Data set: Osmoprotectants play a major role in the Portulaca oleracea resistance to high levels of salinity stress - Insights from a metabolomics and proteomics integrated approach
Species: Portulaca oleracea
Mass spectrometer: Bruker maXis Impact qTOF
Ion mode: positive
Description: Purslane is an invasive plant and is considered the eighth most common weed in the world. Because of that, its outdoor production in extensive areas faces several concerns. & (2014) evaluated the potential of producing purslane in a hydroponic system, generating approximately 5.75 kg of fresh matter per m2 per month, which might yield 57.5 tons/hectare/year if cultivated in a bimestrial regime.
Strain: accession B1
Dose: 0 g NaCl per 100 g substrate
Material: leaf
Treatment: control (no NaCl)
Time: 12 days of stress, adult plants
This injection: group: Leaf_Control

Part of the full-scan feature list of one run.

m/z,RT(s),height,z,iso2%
971.371,415,8.0e2,-,-
1051.728,415,1.6e3,1,48
778.570,415,8.2e2,-,-
1042.251,415,8.2e2,-,-
810.083,416,1.1e3,-,-
683.576,416,1.0e3,-,-
678.619,416,8.5e2,-,-
781.061,416,8.3e2,-,-
571.390,416,8.0e2,-,-
933.015,416,7.8e2,-,-
471.797,417,1.8e3,-,-
1035.750,417,1.2e3,1,-
855.623,417,9.2e2,-,-
496.422,417,8.6e2,-,-
623.456,417,8.2e2,-,-
1012.729,417,1.1e3,-,-
299.259,417,7.9e2,-,-
331.924,418,9.8e2,-,-
327.079,418,8.5e2,-,-
747.800,418,1.0e3,-,-
719.859,418,9.1e2,-,-
468.391,419,1.2e3,-,-
486.308,419,1.1e3,-,-
933.348,419,8.7e2,-,-
797.917,419,1.0e3,-,-
1030.795,419,9.6e2,-,-
700.512,419,9.0e2,-,-
483.344,419,8.3e2,-,-
295.299,419,8.0e2,-,-
925.665,420,1.0e3,-,-
900.755,420,9.6e2,-,-
473.829,420,8.2e2,-,-
700.554,420,1.2e3,-,-
868.124,420,8.5e2,2,-
438.380,421,1.0e3,-,-
855.958,421,8.1e2,-,-
1058.740,421,1.6e3,-,-
839.103,421,1.1e3,-,-
879.822,421,8.7e2,-,-
430.891,421,7.9e2,-,-
